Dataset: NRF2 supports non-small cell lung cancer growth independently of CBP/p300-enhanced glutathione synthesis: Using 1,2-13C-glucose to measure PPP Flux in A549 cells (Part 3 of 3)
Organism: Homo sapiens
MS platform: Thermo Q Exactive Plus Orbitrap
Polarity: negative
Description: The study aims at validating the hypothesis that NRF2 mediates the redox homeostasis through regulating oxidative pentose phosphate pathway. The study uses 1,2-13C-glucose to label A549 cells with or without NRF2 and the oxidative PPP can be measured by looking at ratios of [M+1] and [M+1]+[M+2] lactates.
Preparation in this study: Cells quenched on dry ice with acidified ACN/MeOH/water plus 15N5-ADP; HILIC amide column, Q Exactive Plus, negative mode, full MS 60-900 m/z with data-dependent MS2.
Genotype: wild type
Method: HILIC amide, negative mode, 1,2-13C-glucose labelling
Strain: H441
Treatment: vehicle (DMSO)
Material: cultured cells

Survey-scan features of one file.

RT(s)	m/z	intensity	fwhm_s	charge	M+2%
104	89.014	4.1e6	3	-	-
104	135.970	8.7e5	10	-	-
104	221.045	5.6e5	3	1	-
104	116.933	2.9e6	4	-	-
105	179.958	5.6e5	9	-	-
105	89.014	4.8e6	2	-	-
106	116.933	2.8e6	2	-	-
106	171.065	4.6e5	9	-	-
106	172.021	8.1e5	24	-	-
107	117.927	1.3e6	10	-	-
107	129.055	5.7e5	8	-	-
107	125.899	4.3e5	8	-	-
107	65.013	2.1e6	5	-	-
107	168.066	1.2e6	11	-	-
107	132.867	5.3e5	9	-	-
107	316.035	4.0e5	16	-	-
107	192.066	2.6e6	18	-	-
107	176.038	1.5e6	17	-	-
108	117.927	1.6e6	1	-	-
108	215.023	3.2e5	5	-	-
108	148.906	3.1e5	9	-	-
108	118.926	4.5e5	7	-	-
108	84.950	4.0e5	12	-	-
108	116.933	2.7e6	2	-	-
108	189.943	4.7e5	8	-	-
108	203.056	5.7e5	14	-	-
108	98.060	4.2e5	15	-	-
109	134.894	2.5e6	3	-	-
109	114.933	8.2e5	7	-	-
109	200.016	5.2e5	18	-	-
109	202.023	4.2e5	20	-	-
109	135.894	3.1e5	5	-	-
109	134.046	1.0e6	2	-	-
109	134.894	2.7e6	3	-	-
109	82.953	9.1e5	21	-	-
109	136.891	8.0e5	5	-	-
109	201.076	4.4e5	5	-	-
109	118.926	3.9e5	4	-	-
110	83.024	3.9e5	9	-	-
110	291.992	4.1e5	5	-	-
110	203.026	2.5e6	22	-	-
110	122.975	1.8e6	37	-	-
110	158.938	1.1e6	16	-	-
110	236.953	8.1e5	4	-	-
110	429.073	3.8e5	9	-	-
111	401.078	1.2e6	12	1	-
111	134.046	1.0e6	6	1	-
111	98.023	7.2e5	11	1	-
111	207.988	5.4e5	12	-	-
111	79.956	5.0e5	9	-	-
111	61.017	4.5e6	2	-	-
112	216.853	6.6e5	3	-	-
112	192.911	3.1e5	6	-	-
112	116.933	2.8e6	4	-	-
112	195.905	7.0e5	6	-	-
112	65.013	2.7e6	3	-	-
112	99.008	5.2e5	5	-	-
113	238.913	8.2e5	6	-	-
113	125.899	4.8e5	6	-	-
114	65.013	2.4e6	10	-	-
114	159.938	1.6e6	15	-	-
114	142.924	3.3e5	10	-	-
115	79.956	6.2e5	3	-	-
115	178.951	3.2e5	20	-	-
115	161.935	8.5e5	13	-	-
115	457.165	1.6e6	8	1	-
115	112.954	4.3e5	12	-	-
116	125.899	5.9e5	2	-	-
116	123.901	1.5e6	16	-	-
117	61.017	4.5e6	2	-	-
117	158.911	1.1e6	42	-	-
117	277.110	5.7e5	4	-	-
117	470.248	5.6e5	8	-	-
117	61.017	5.0e6	3	-	-
118	286.105	3.1e5	5	-	-
118	79.956	6.9e5	2	-	-
118	233.103	4.8e6	5	1	-
118	420.235	4.5e6	8	1	-
119	123.901	1.5e6	3	-	-
119	255.099	5.3e5	5	-	-
119	481.223	3.5e5	9	-	-
119	523.245	3.3e5	9	-	-
119	116.933	2.7e6	6	-	-
119	195.078	1.5e6	6	-	-
119	165.018	9.1e5	7	-	-
119	134.046	9.9e5	4	-	-
119	624.354	8.8e5	9	1	9
119	125.899	5.4e5	4	-	-
119	138.038	3.0e5	1	-	-
119	160.911	1.1e6	38	-	-
120	166.017	1.7e6	5	-	-
120	112.954	5.0e5	27	-	-
120	222.161	3.2e5	6	-	-
120	193.071	3.9e5	6	-	-
120	441.201	3.3e5	9	1	-
120	524.265	3.1e5	4	1	-
120	249.100	3.5e5	21	-	-
120	158.081	3.0e5	14	-	-
121	93.045	1.2e6	5	-	-
121	168.024	5.2e5	5	-	-
121	125.899	4.5e5	1	-	-
121	83.024	3.4e5	8	-	-
122	105.016	4.9e5	10	-	-
122	186.000	3.0e5	3	-	-
122	89.014	3.6e6	7	-	-
122	61.987	2.5e6	6	-	-
123	189.076	5.9e5	3	-	-
123	147.976	3.2e5	2	-	-
123	248.846	3.4e5	6	-	-
123	354.044	3.1e5	4	-	-
123	61.017	4.8e6	4	-	-
124	92.927	2.5e6	1	-	-
124	117.055	4.2e5	7	-	-
124	231.055	4.0e5	2	-	-
124	136.891	4.8e6	1	-	-
124	134.046	1.4e6	3	-	-
124	174.963	7.6e5	3	1	38
124	188.035	1.0e6	11	-	-
125	65.013	1.7e6	21	-	-
125	260.144	3.8e5	2	-	-
125	114.935	3.7e6	3	-	-
125	144.044	4.4e5	12	-	-
125	195.905	4.1e5	2	-	-
125	187.110	3.9e5	2	-	-
125	155.865	3.8e5	18	-	-
125	204.942	3.7e5	6	-	-
125	402.081	3.0e5	3	-	-
125	152.938	3.0e6	5	-	-
125	294.032	1.7e6	4	1	37
125	564.342	1.6e6	3	1	32
125	224.067	1.2e6	3	-	-
125	212.950	8.1e5	3	-	-
125	180.992	5.1e5	30	-	-
126	154.936	1.0e6	5	-	-
126	128.009	6.8e5	3	-	-
126	61.017	4.3e6	3	-	-
126	189.121	3.0e5	4	-	-
127	168.102	6.4e5	2	-	-
127	167.836	1.7e6	23	-	-
127	142.123	9.9e5	3	-	-
127	373.234	6.8e5	2	-	-
127	339.229	6.8e5	7	-	-
127	153.868	5.6e5	25	-	-
127	346.872	3.5e6	26	-	-
127	96.921	1.5e6	5	-	-
127	171.831	9.8e5	24	-	-
127	350.867	5.9e5	15	-	-
127	244.072	3.5e5	3	-	-
127	348.870	2.5e6	34	-	-
127	187.110	1.6e6	3	-	-
127	178.050	1.5e6	10	-	-
127	249.970	6.2e5	49	-	-
127	268.117	4.9e5	4	-	-
127	95.983	4.3e5	2	-	-
127	167.020	3.2e5	12	-	-
128	123.901	4.8e6	20	-	-
128	79.956	8.7e5	9	-	-
128	125.899	1.4e6	6	-	-
128	115.014	1.0e6	4	-	-
128	201.026	9.7e5	4	-	-
128	311.169	3.1e5	5	-	-
128	286.039	6.5e5	4	-	-
128	169.833	1.8e6	25	-	-
129	125.899	1.3e6	10	-	-
129	127.896	6.5e5	17	-	-
129	249.100	3.6e5	8	-	-
129	134.046	2.9e6	5	1	-
129	135.894	2.3e6	7	-	-
129	135.970	9.7e5	50	-	-
130	116.927	2.0e6	26	-	-
130	249.976	1.6e6	174	-	-
130	258.135	1.2e6	3	1	-
130	132.899	1.1e6	31	-	-
130	158.020	7.2e5	5	-	-
130	139.031	3.5e5	5	-	-
130	158.938	2.0e6	44	-	-
130	238.913	5.5e5	25	-	-
130	135.894	2.3e6	5	-	-
130	213.017	4.4e5	14	-	-
130	242.140	4.0e5	6	-	-
131	134.896	5.7e5	17	-	-
131	699.492	4.1e5	3	-	-
132	160.935	1.6e6	14	-	-
132	145.024	6.2e5	6	-	-
132	225.064	3.9e5	7	-	-
132	61.017	3.3e6	2	-	-
132	384.251	1.8e6	3	1	-
133	174.963	1.1e6	21	-	-
133	155.001	7.7e5	21	-	-
133	216.124	4.4e5	3	-	-
133	61.017	3.4e6	2	-	-
133	79.956	7.7e5	6	-	-
134	180.839	5.3e5	20	-	-
134	215.128	3.7e5	4	-	-
134	248.846	3.7e5	8	-	-
134	134.864	4.6e6	56	-	-
134	274.132	5.1e5	3	-	-
135	135.894	2.1e6	2	-	-
135	266.998	3.2e5	17	-	-
136	61.017	3.2e6	2	-	-
136	176.960	4.0e5	20	-	-
136	95.983	3.7e5	2	-	-
136	135.894	2.1e6	5	-	-
137	243.062	9.7e5	7	1	-
137	258.135	8.1e5	2	1	-
137	135.030	5.7e5	7	-	-
137	178.839	4.1e5	20	-	-
137	95.951	8.0e5	26	-	-
138	207.029	2.4e6	3	1	-
138	245.034	1.4e6	10	1	39
138	163.039	8.1e5	3	1	-
138	379.201	4.4e6	3	1	29
138	281.036	1.6e6	7	1	6
138	325.213	1.1e6	4	1	-
138	439.212	9.0e5	3	1	-
138	79.956	8.1e5	8	-	-
138	168.066	6.4e5	11	-	-
138	252.069	3.4e5	7	-	-
139	61.017	3.5e6	6	-	-
139	136.862	1.6e6	62	-	-
139	250.072	8.9e5	8	-	-
139	514.350	1.5e6	6	1	-
139	122.975	1.2e6	14	-	-
139	125.899	1.1e6	11	1	-
139	178.843	6.0e5	23	-	-
139	173.967	3.3e5	17	-	-
139	101.023	3.4e5	7	-	-
139	150.024	3.3e5	5	-	-
139	303.013	1.1e6	49	1	-
139	148.027	8.9e5	6	-	-
139	259.095	3.7e5	7	-	-
139	248.844	3.7e5	5	-	-
139	398.104	3.6e5	53	-	-
140	112.050	1.9e6	7	-	-
140	115.014	1.8e6	1	-	-
140	176.843	8.0e5	24	-	-
140	302.066	7.0e5	7	-	-
140	277.978	3.6e5	21	-	-
140	187.060	6.7e5	22	-	-
140	305.010	4.5e5	49	-	-
141	276.978	1.7e6	28	-	-
141	278.975	6.9e5	22	-	-
141	186.025	5.6e5	15	-	-
141	165.018	4.9e5	45	-	-
141	254.023	1.1e6	12	-	-
141	278.938	5.1e5	19	-	-
141	242.961	4.9e5	20	-	-
141	324.086	4.3e5	8	-	-
142	115.014	3.2e6	4	-	-
142	208.934	2.3e6	47	-	-
142	135.894	2.0e6	1	-	-
142	356.915	5.2e5	20	-	-
142	301.052	3.6e5	43	-	-
142	183.015	4.9e5	3	-	-
142	193.997	5.3e5	6	-	-
142	275.036	4.7e5	46	-	-
142	140.009	3.7e5	6	-	-
143	176.038	1.1e6	22	1	-
143	190.054	2.2e6	20	1	21
143	165.981	6.7e5	20	1	-
143	222.990	4.7e5	26	-	-
143	253.019	3.7e5	11	-	-
143	159.023	3.5e5	5	-	-
143	228.124	3.3e5	6	-	-
143	90.018	2.0e6	3	-	-
143	312.908	1.3e6	46	1	46
143	188.035	9.3e5	21	-	-
143	210.931	9.0e5	43	-	-
143	234.931	8.8e5	41	-	-
143	137.986	6.8e5	22	-	-
143	134.896	4.7e5	2	-	-
143	114.030	3.2e5	6	-	-
143	281.055	7.3e5	7	1	36
143	275.982	5.1e5	25	-	-
143	302.928	4.7e5	24	-	-
144	138.859	3.4e5	52	-	-
144	61.017	2.8e6	2	-	-
144	380.906	4.3e5	23	-	-
145	197.957	1.8e6	45	-	-
145	332.916	1.1e6	33	-	-
145	254.938	1.1e6	36	-	-
145	144.044	3.6e5	21	-	-
145	236.928	3.4e5	36	-	-
145	96.959	3.1e5	39	-	-
145	162.041	2.0e6	7	1	-
145	61.017	2.7e6	2	-	-
146	248.845	3.7e5	5	-	-
146	90.018	1.7e6	9	-	-
146	199.953	7.4e5	45	-	-
147	123.901	2.0e6	4	-	-
147	330.919	2.7e6	34	1	-
147	258.921	2.3e6	46	-	-
147	251.945	7.5e5	25	-	-
147	200.950	4.6e5	43	-	-
148	252.941	2.9e6	37	-	-
148	135.894	1.7e6	1	-	-
148	329.923	7.9e5	33	-	-
148	253.942	5.6e5	24	1	26
148	61.017	2.5e6	3	-	-
148	134.896	5.4e5	8	-	-
149	173.045	1.2e6	13	-	-
149	194.040	6.7e5	46	-	-
149	311.912	3.8e5	39	-	-
149	192.033	1.3e6	45	-	-
149	355.838	7.0e5	42	-	-
150	61.017	2.2e6	4	-	-
150	136.891	5.0e6	13	-	-
150	135.894	1.8e6	5	-	-
151	112.014	6.6e5	10	-	-
151	208.074	1.0e6	6	1	32
151	300.968	5.2e5	19	-	-
152	257.939	2.2e6	47	-	-
152	123.901	1.7e6	5	-	-
152	248.846	3.8e5	9	-	-
152	357.835	7.1e5	40	-	-
152	108.901	8.1e5	28	-	-
152	170.083	4.9e5	7	1	-
152	125.899	5.6e5	1	-	-
153	110.898	1.3e6	1	-	-
153	134.046	7.8e5	1	-	-
153	257.925	6.3e5	46	-	-
154	114.030	2.6e6	2	-	-
154	249.097	3.4e5	2	-	-
154	248.984	5.5e5	52	-	-
155	90.018	1.4e6	17	-	-
155	471.943	4.5e5	38	-	-
155	250.982	3.9e5	55	-	-
155	276.932	1.0e6	46	-	-
155	201.113	3.2e5	5	-	-
156	60.016	5.1e6	16	-	-
156	114.030	3.7e6	3	1	-
156	97.003	2.2e6	7	-	-
156	124.990	8.8e5	28	-	-
156	125.899	6.1e5	3	-	-
156	193.013	1.5e6	7	-	-
156	286.912	5.4e5	40	-	-
156	158.033	4.4e5	7	-	-
156	135.894	1.9e6	3	-	-
156	61.017	1.8e6	2	-	-
157	224.028	1.7e6	8	-	-
157	259.921	4.3e5	40	-	-
157	328.998	3.7e5	7	-	-
157	140.009	3.6e5	7	-	-
157	303.002	3.3e5	8	-	-
157	207.013	1.1e6	8	-	-
157	195.010	5.3e5	7	-	-
157	147.046	4.6e5	8	-	-
157	226.023	3.3e5	7	-	-
157	150.041	7.2e5	7	-	-
157	135.894	1.8e6	2	-	-
157	259.936	7.7e5	44	-	-
157	163.006	6.7e5	7	-	-
158	61.017	1.8e6	4	-	-
158	134.046	7.9e5	4	-	-
158	215.023	7.1e5	9	-	-
158	125.899	5.9e5	2	-	-
158	114.030	2.9e6	3	-	-
158	181.071	3.1e5	6	-	-
158	157.027	7.1e5	8	-	-
158	134.896	4.7e5	12	-	-
158	206.017	3.4e5	7	-	-
158	226.028	3.0e5	7	-	-
159	251.094	3.8e5	6	1	-
160	202.108	4.2e5	6	-	-
161	132.899	8.9e5	13	-	-
161	123.901	1.5e6	4	-	-
162	125.899	5.5e5	9	1	-
162	197.807	5.3e5	28	-	-
162	195.810	4.3e5	28	-	-
163	261.055	6.0e5	11	1	-
163	298.070	5.8e5	3	1	62
163	249.100	3.3e5	5	-	-
164	231.055	3.4e5	9	-	-
165	232.924	6.3e5	54	-	-
166	123.901	1.3e6	6	-	-
167	136.891	4.8e6	12	-	-
167	61.017	1.5e6	2	-	-
167	201.076	4.6e5	16	-	-
167	125.899	4.2e5	3	-	-
167	132.899	8.3e5	5	-	-
168	329.208	4.2e5	7	-	-
168	230.139	6.5e5	6	1	-
168	201.053	5.0e5	8	-	-
168	158.081	4.3e5	7	-	-
168	249.100	3.4e5	6	-	-
170	99.925	8.2e5	22	-	-
170	135.894	1.7e6	2	-	-
170	139.983	1.6e6	9	-	-
171	60.016	3.2e6	1	-	-
171	135.894	1.8e6	4	-	-
171	125.899	3.4e5	4	-	-
172	128.034	1.1e6	9	-	-
172	96.921	2.1e6	45	-	-
172	125.899	3.3e5	4	-	-
173	72.942	7.3e5	18	-	-
173	229.048	3.3e5	8	-	-
173	99.925	8.9e5	4	-	-
173	134.896	4.9e5	7	-	-
173	399.261	4.8e5	6	1	-
173	145.013	3.3e5	15	-	-
